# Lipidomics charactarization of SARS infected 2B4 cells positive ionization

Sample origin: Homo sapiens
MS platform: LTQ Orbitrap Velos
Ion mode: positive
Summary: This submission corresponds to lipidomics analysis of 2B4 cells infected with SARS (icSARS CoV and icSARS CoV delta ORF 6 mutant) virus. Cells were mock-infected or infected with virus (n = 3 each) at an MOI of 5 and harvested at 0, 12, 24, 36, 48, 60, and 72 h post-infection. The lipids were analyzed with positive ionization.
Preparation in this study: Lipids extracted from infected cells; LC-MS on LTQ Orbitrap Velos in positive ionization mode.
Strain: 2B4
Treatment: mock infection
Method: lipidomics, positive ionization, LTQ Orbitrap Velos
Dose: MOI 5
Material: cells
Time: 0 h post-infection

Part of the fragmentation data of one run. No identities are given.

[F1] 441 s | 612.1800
large (>25%) | 149.0450,221.0840,285.0086,355.0691,356.0693,357.0667
small (<25%) | 158.9641,223.0780,239.0946,281.0511,286.0082,287.0072,299.0610,300.0615,301.0588,402.9835,534.9719,595.9363

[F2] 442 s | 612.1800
large (>25%) | 355.0240,356.0383,357.0347,594.3311,595.1622
small (<25%) | 371.1824,498.0526,499.1567,518.1012,557.6717,568.3124,570.8552,576.3403,577.4238,579.1623,592.9952,596.0624,600.8279

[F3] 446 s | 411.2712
large (>25%) | 365.2424,393.1884,394.2503
small (<25%) | 133.0505,185.1151,243.0233,261.1393,265.0750,297.0706,355.1152,367.2156,369.0875,369.9194,375.2710,376.2517,383.2137,402.2030,402.9368

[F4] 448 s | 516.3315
large (>25%) | 474.8455,475.8122,498.2477,499.1672
small (<25%) | 375.2469,401.9886,455.9111,473.1296,474.0527,480.2595,481.1985,486.3054,492.8825,493.9952,497.4686,499.9842,507.0625,507.9471

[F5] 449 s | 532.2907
large (>25%) | 490.7399,497.2262,501.0432,502.2304,514.2543,515.1196,523.2037
small (<25%) | 418.0479,445.2115,472.2795,488.2656,489.2460,496.4162,504.2020,513.5803,515.9327,521.8024,523.9965

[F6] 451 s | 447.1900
large (>25%) | 429.1966,431.0803
small (<25%) | 119.0358,120.1365,174.9420,233.2289,279.0929,280.0876,307.1789,332.9346,343.0724,401.2219,403.2947,406.0288,411.2583,417.2729,430.1576,438.3437

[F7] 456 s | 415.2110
large (>25%) | 119.0515,295.0913
small (<25%) | 91.0614,126.9761,132.9962,151.0494,227.1060,247.0778,277.0442,279.1349,397.2399,398.1363

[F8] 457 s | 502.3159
large (>25%) | 484.2715,485.3156
small (<25%) | 361.3627,388.2813,397.3845,409.1375,415.2439,442.2752,443.2144,456.0593,458.2717,459.2936,461.0453,467.4009,471.3150,472.3115,486.1924,493.6640

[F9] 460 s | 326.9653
large (>25%) | 251.0360,309.1506
small (<25%) | 133.0816,174.9715,233.2297,253.2615,255.2007,256.1302,257.1388,267.1963,269.1374,271.1629,281.1440,283.1267,291.1467,297.0658,308.1733,310.1731

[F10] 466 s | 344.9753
large (>25%) | 173.0383,327.1452
small (<25%) | 155.0283,213.0680,217.0714,233.1358,241.1214,242.1234,285.1333,288.2971,299.1858,301.2813,309.1562,313.2232,326.1007,328.2236,328.9632

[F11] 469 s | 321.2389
large (>25%) | 251.1217,303.1846
small (<25%) | 209.1143,210.9107,221.1014,275.2072,277.1601,279.1556,291.1962,293.2520,302.2916,304.1350

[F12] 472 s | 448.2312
large (>25%) | 431.2204,432.2091,433.0741
small (<25%) | 315.1432,335.1233,389.2818,393.1313,401.1516,403.2293,405.2231,408.0221,413.2105,414.2007,419.1494,421.1886,430.3793,440.0287,440.8762

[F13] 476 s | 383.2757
large (>25%) | 165.0124,209.0116,269.1042,313.0954
small (<25%) | 247.1126,269.8514,337.1907,365.1778

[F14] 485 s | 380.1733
large (>25%) | 180.9799,210.1852,265.1773,299.0172,309.2032
small (<25%) | 91.8957,107.9667,164.9187,198.9906,246.0962,269.9727,286.0727,291.0184,310.1597,352.2375,362.2486,368.3772,374.9219

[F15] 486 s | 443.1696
large (>25%) | 119.0853,133.0645,383.2152
small (<25%) | 105.0697,111.0442,121.0281,147.0437,149.0594,158.9635,163.0385,233.1499,245.1510,302.8725,349.0692,396.8558,401.9786,413.2259,425.1010

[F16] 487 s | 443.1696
large (>25%) | 119.0423,413.3120,425.2047
small (<25%) | 132.9876,158.9183,279.0751,293.0685,309.0529,323.0310,361.0694,383.1570,397.2087,401.3579,402.0750,407.2026,415.2509,424.4101,426.2053

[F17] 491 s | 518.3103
large (>25%) | 442.1996,455.2643,483.2369,500.2452,501.2419,509.5722
small (<25%) | 377.1964,404.1672,418.1863,431.3226,462.3633,472.3203,474.2838,477.9480,487.1327,488.2766,496.1980,507.1932

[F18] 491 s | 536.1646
large (>25%) | 149.0447,281.0508,299.0614,415.0357
small (<25%) | 167.0551,221.0841,223.0633,225.0430,239.0945,326.9645,341.0175,344.9760,355.0710,359.0279,460.9524,518.0368,520.9171

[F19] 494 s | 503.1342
large (>25%) | 487.1852,503.1400
small (<25%) | 385.0603,421.9727,431.2032,445.3725,469.1883,485.2273,486.2599,494.9872,495.7875

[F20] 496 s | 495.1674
large (>25%) | 377.0350,415.1801
small (<25%) | 119.0149,271.0298,415.7828,453.9320,465.2222,471.9794,476.3470,477.2331,478.1190,486.4253

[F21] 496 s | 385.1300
large (>25%) | 165.0881,166.0925,220.9723
small (<25%) | 166.0803,173.0802,181.1195,182.1237,202.9618,209.1142,210.1181,247.1660,248.1701,249.1476,263.0449,264.0478,269.1717,270.1750,338.2364

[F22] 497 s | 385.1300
large (>25%) | 303.0345
small (<25%) | 165.0656,209.0343,220.9481,269.1516,270.1608,314.1878,367.2253

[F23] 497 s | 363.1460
large (>25%) | 251.0464,307.1087,344.9759
small (<25%) | 121.0280,139.0718,149.0235,151.0725,225.0902,233.1506,249.1456,269.0799,293.0844,293.1724,317.1172,317.2078,326.9647,345.1071,345.1458

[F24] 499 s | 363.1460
large (>25%) | 247.0639,307.0767,327.0846,345.1156
small (<25%) | 148.9846,251.0193,265.2680,281.1245,293.2612,303.0285,317.1382,319.1764,328.0717,328.9571,333.2322,335.1290,346.1495,354.0287

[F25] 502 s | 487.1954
large (>25%) | 119.0391,469.2374
small (<25%) | 251.1574,303.2684,351.1322,371.2120,381.3022,413.1654,427.1086,431.1755,441.1632,443.1583,451.3229,457.2107,468.5639,470.1911,477.6553,478.5382

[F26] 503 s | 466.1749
large (>25%) | 294.3152,393.0853
small (<25%) | 104.9828,161.8334,222.1188,223.2523,264.3061,301.0350,312.3243,337.0238,342.0736,404.7717,447.4394

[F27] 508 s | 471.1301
large (>25%) | 441.2832,453.2416,454.1443
small (<25%) | 119.0711,244.1998,357.1842,371.2029,385.1342,401.2153,411.2089,425.2889,427.2048,435.2993,436.3546,443.3040,452.4404,462.0742,462.8423

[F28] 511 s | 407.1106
large (>25%) | 273.1046,324.9958,389.1851,390.1818
small (<25%) | 243.0024,293.0600,313.0546,337.2606,347.2723,351.1720,361.2076,362.2301,363.1106,371.2817,372.1343,375.1090,379.2603,398.2923

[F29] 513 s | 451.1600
large (>25%) | 331.1301,377.0907,387.1924,395.1015,433.1532
small (<25%) | 117.0099,135.0204,147.0203,165.0310,175.0153,231.0779,275.0676,313.1199,321.0287,339.0392,369.1821,451.1653

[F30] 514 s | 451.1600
large (>25%) | 387.1753,395.0782,433.1578
small (<25%) | 331.0544,377.1637,394.1376,432.2042,434.2067
